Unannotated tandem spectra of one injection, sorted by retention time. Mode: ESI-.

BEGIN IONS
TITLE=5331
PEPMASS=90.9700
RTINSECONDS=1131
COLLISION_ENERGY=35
50.002 7
61.899 1
64.018 1
65.013 1
70.042 1
73.039 1
73.074 1
74.990 12
90.970 100
END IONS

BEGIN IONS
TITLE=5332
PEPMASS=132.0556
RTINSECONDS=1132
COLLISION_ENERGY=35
50.002 4
64.018 5
65.013 17
67.029 68
74.993 24
77.013 4
81.045 20
91.029 100
93.000 5
105.045 38
132.056 91
END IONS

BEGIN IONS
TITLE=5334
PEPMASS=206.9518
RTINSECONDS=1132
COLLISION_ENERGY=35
74.993 1
132.983 7
206.952 100
END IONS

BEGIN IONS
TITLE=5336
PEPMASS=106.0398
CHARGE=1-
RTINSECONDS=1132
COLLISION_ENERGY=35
64.018 11
65.013 16
79.029 1
106.040 100
END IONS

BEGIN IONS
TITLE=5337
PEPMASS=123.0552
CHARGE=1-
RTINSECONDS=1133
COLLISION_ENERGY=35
58.029 12
60.992 7
64.018 7
65.013 17
79.029 6
81.045 90
82.029 29
95.060 9
96.044 8
123.055 100
END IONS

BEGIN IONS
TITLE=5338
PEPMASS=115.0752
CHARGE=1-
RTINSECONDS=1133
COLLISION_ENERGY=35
55.015 4
71.049 14
73.039 23
74.002 4
74.993 45
79.085 4
89.013 6
97.930 5
99.924 5
102.889 3
115.075 100
END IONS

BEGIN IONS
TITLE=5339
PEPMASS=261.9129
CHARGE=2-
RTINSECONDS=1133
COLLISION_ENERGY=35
60.992 10
65.210 7
72.542 9
74.993 26
90.193 7
216.335 43
222.944 9
224.943 22
231.949 10
235.933 47
236.433 11
237.932 10
240.909 8
244.939 27
245.439 20
248.924 23
249.424 9
257.929 100
258.429 31
258.443 8
261.913 96
270.918 38
271.419 29
279.923 8
284.138 8
302.016 13
428.885 8
441.376 8
END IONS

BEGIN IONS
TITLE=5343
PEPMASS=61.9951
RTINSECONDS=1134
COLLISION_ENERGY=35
60.992 1
61.987 100
61.995 44
END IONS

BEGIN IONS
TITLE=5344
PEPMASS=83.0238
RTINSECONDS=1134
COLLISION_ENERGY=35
65.013 1
65.997 1
83.024 100
END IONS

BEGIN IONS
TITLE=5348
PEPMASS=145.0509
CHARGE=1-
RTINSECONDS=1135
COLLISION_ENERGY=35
64.018 4
65.013 7
77.013 8
100.925 5
118.040 100
145.051 42
END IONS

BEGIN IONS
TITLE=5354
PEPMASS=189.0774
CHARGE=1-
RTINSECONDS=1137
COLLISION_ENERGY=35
65.013 12
74.072 7
74.993 33
76.990 10
81.045 8
90.970 38
108.056 14
121.040 9
122.035 14
132.056 9
132.983 65
134.981 21
148.051 9
148.961 11
150.958 43
164.939 100
172.964 26
END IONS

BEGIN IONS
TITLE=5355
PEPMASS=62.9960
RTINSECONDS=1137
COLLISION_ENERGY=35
62.996 100
END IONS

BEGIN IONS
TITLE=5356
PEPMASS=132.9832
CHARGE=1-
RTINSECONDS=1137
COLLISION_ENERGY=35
65.013 2
74.993 8
91.029 2
92.032 1
93.000 2
106.040 2
132.983 100
END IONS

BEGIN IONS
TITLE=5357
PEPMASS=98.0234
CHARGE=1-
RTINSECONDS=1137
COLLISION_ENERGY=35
67.087 2
67.924 2
68.914 2
68.939 2
70.029 3
80.013 3
86.869 2
98.024 100
END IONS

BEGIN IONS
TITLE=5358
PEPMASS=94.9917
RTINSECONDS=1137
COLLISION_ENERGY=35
76.969 100
94.992 51
END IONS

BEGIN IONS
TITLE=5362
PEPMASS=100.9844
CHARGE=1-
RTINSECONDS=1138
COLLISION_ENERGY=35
56.995 27
58.029 71
74.993 100
91.064 12
96.066 12
END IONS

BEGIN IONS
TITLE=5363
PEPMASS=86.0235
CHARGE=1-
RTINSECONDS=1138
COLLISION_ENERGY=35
63.951 5
68.915 5
69.375 5
69.504 5
69.509 6
86.024 100
END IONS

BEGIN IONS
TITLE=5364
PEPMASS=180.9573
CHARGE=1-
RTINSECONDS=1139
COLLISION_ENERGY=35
74.993 100
140.965 45
158.976 18
180.957 5
END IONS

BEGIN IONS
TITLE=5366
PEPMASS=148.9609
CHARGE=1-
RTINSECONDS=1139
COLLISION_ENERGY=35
74.993 56
106.040 3
148.961 100
END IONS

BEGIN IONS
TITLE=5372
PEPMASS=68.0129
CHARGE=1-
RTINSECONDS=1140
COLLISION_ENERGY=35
50.002 39
65.997 4
68.013 100
END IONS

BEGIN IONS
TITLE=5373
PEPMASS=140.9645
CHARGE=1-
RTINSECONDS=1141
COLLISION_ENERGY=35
63.961 6
74.993 100
END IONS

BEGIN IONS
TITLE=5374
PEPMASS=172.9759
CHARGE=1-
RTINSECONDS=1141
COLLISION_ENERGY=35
65.013 7
74.993 53
90.970 8
91.029 6
106.040 4
119.024 5
131.082 44
132.056 11
132.983 100
146.035 11
154.947 5
154.959 17
172.976 90
END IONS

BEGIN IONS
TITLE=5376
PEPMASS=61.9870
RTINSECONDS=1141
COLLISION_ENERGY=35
60.992 1
61.987 100
61.995 45
END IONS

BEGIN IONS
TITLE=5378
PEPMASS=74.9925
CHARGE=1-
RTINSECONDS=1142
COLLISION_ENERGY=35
74.993 100
END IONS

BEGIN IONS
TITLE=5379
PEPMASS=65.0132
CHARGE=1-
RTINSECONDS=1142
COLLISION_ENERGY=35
64.005 3
64.969 1
65.013 100
END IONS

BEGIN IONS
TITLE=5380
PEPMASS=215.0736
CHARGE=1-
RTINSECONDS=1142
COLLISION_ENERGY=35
65.957 11
66.965 20
74.993 2
92.049 3
93.053 5
132.983 3
138.039 3
139.042 1
142.996 3
144.000 5
144.008 4
147.100 9
148.961 12
149.116 14
158.007 2
159.011 2
171.019 1
174.940 4
192.951 2
215.074 100
END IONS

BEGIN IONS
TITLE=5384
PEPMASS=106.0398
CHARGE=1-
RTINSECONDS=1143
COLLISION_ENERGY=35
64.018 12
65.013 17
79.029 1
106.040 100
END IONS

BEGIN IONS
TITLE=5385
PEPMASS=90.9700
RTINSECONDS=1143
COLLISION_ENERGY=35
50.002 11
59.966 1
64.018 2
65.013 1
73.084 1
74.990 11
82.873 1
90.970 100
END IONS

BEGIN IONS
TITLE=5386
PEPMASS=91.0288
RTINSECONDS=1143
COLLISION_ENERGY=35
50.002 27
59.966 3
64.005 2
64.018 3
74.990 46
91.029 100
END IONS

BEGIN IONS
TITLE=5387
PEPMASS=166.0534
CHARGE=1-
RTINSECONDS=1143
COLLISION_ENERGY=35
67.029 2
74.993 5
79.956 50
80.964 3
81.045 3
82.040 3
97.039 7
123.055 4
124.050 8
125.035 3
139.050 4
166.054 100
END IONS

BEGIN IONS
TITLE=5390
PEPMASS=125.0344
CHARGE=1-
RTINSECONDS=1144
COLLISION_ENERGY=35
58.029 46
65.997 40
67.029 100
70.020 21
72.986 19
82.029 32
125.035 87
END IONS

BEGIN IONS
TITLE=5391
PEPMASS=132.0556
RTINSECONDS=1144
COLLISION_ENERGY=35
50.002 5
64.018 9
65.013 15
67.029 62
74.993 21
77.013 6
81.045 18
90.017 4
90.034 6
91.029 100
105.045 32
132.056 89
END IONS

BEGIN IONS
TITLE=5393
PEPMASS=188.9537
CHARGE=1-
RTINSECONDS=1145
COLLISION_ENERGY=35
65.013 12
65.997 4
74.993 29
82.040 5
90.970 5
105.045 5
106.040 15
120.056 7
132.983 19
147.067 13
148.051 10
148.961 100
162.030 5
162.067 12
174.940 10
175.967 9
188.954 13
END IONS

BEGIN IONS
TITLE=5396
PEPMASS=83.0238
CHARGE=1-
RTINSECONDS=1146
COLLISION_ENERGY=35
56.000 1
65.013 2
68.000 1
83.024 100
END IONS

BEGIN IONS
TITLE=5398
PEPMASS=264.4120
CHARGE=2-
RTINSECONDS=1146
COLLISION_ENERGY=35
74.993 20
203.448 22
203.947 28
215.937 41
216.438 74
216.937 25
218.668 43
224.942 72
225.443 91
225.942 66
228.928 19
229.427 21
229.926 18
237.932 86
238.432 96
238.931 76
238.948 30
250.922 61
251.410 16
251.422 49
251.922 58
259.927 33
260.427 23
264.412 28
273.418 18
273.928 18
290.922 100
308.933 43
END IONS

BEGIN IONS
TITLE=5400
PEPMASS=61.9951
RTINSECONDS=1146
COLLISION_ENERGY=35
60.992 1
61.987 100
61.995 45
END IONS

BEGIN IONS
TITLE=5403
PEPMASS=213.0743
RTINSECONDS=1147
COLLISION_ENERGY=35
63.961 10
64.969 21
65.968 1
92.049 3
93.053 4
136.043 3
137.046 2
141.001 4
142.004 4
146.097 1
147.100 7
148.112 2
149.116 12
156.012 2
157.015 2
213.078 100
END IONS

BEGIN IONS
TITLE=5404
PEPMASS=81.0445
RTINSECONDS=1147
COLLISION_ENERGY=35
64.018 6
65.013 18
81.045 100
END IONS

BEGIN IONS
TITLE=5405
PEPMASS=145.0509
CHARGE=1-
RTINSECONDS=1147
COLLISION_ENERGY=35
64.018 4
65.013 6
77.013 11
118.040 100
145.051 46
END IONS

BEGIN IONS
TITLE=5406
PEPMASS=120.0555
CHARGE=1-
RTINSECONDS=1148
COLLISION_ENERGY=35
58.936 1
61.987 2
65.013 4
65.997 2
79.029 3
82.964 1
86.904 1
93.008 2
94.992 7
105.032 2
117.036 1
120.056 100
END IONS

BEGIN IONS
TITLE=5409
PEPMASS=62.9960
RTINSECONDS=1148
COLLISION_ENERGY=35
60.992 1
62.996 100
END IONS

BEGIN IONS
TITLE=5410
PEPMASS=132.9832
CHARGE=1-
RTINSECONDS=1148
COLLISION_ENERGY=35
65.013 1
74.993 9
91.029 1
93.000 2
106.040 1
132.983 100
END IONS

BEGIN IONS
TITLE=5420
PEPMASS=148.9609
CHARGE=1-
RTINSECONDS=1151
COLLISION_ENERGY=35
74.993 58
75.993 2
106.040 3
148.961 100
END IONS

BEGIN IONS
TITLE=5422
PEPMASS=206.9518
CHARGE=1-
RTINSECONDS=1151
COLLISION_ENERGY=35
74.993 1
132.983 7
188.941 1
206.952 100
END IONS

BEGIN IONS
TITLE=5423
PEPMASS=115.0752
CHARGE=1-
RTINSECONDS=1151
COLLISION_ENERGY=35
55.910 4
55.912 3
59.013 5
60.953 4
71.013 6
71.049 15
73.040 21
74.993 40
89.013 5
110.944 4
115.075 100
END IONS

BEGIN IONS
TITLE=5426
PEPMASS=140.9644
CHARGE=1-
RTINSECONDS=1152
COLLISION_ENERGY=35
63.961 5
74.993 100
END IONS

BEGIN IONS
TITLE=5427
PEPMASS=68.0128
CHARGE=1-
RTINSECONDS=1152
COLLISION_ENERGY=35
50.002 38
65.997 3
68.013 100
END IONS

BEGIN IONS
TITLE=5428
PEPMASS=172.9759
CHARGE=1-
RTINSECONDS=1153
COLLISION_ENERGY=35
65.013 5
74.993 46
90.970 9
91.029 5
119.024 5
131.082 91
132.056 9
132.983 100
146.035 7
154.947 5
154.959 18
172.976 88
END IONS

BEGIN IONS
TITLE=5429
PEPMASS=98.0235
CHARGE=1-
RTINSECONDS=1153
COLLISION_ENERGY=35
70.029 4
91.105 2
98.024 100
END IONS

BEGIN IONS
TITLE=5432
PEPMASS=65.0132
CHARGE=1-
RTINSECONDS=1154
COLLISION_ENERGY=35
64.005 3
64.969 1
65.013 100
END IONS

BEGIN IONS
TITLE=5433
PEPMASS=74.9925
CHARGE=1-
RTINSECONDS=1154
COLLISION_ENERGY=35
74.993 100
END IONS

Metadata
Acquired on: Q Exactive
Study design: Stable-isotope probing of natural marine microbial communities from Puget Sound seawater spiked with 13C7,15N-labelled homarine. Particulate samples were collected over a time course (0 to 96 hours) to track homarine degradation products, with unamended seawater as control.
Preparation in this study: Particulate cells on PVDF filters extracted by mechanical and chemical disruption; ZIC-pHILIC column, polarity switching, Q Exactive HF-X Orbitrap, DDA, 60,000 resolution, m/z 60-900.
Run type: pooled QC
Method: HILIC negative mode DDA
Run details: material: Marine particulate matter
Title: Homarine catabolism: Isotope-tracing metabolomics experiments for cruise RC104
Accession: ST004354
